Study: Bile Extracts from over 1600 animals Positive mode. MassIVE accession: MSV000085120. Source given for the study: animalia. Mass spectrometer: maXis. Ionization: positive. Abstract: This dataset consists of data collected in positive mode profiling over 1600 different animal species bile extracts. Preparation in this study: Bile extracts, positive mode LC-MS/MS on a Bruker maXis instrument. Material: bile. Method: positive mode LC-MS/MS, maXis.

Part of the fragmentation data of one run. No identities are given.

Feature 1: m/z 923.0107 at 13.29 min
135.003 4
301.145 100
302.139 15
644.026 9
677.974 4
923.021 15

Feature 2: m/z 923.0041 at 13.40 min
301.141 100
302.116 11
302.144 33
305.252 6
473.515 7
621.981 6
622.031 6
644.015 11
790.033 6
923.016 18

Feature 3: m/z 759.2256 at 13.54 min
140.070 9
167.056 44
225.047 18
239.099 39
240.093 20
299.008 8
299.060 100
300.068 25
301.051 9
302.058 9
303.024 9
342.987 8
355.069 27
356.076 11
359.019 38
360.031 20
361.033 12
415.039 11
429.076 12
433.044 8
622.009 12
644.046 13

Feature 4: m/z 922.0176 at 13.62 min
301.141 97
302.087 4
302.147 17
303.072 4
644.025 5
645.007 8
922.018 100

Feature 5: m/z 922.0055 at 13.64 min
301.067 5
301.095 8
301.141 100
302.087 4
302.140 16
644.026 6
922.015 66

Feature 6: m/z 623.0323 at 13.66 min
287.946 6
289.943 10
290.925 6
291.941 5
331.954 11
351.957 7
352.947 4
353.957 5
393.971 24
395.971 5
413.979 14
415.973 16
455.986 20
457.984 9
475.992 18
477.990 39
478.982 5
540.007 100
541.004 13
558.020 33
559.020 5
623.033 91

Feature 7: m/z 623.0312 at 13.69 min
287.946 6
289.942 7
290.928 5
291.942 5
331.954 13
333.951 5
351.959 10
353.955 6
373.964 5
393.970 26
395.967 5
413.973 13
415.970 13
455.986 24
457.979 7
475.993 24
477.989 42
478.985 5
540.005 100
541.011 14
558.017 31
623.032 88

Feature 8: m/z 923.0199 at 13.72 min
301.093 14
301.141 100
302.123 9
302.244 7
303.136 6
923.029 31
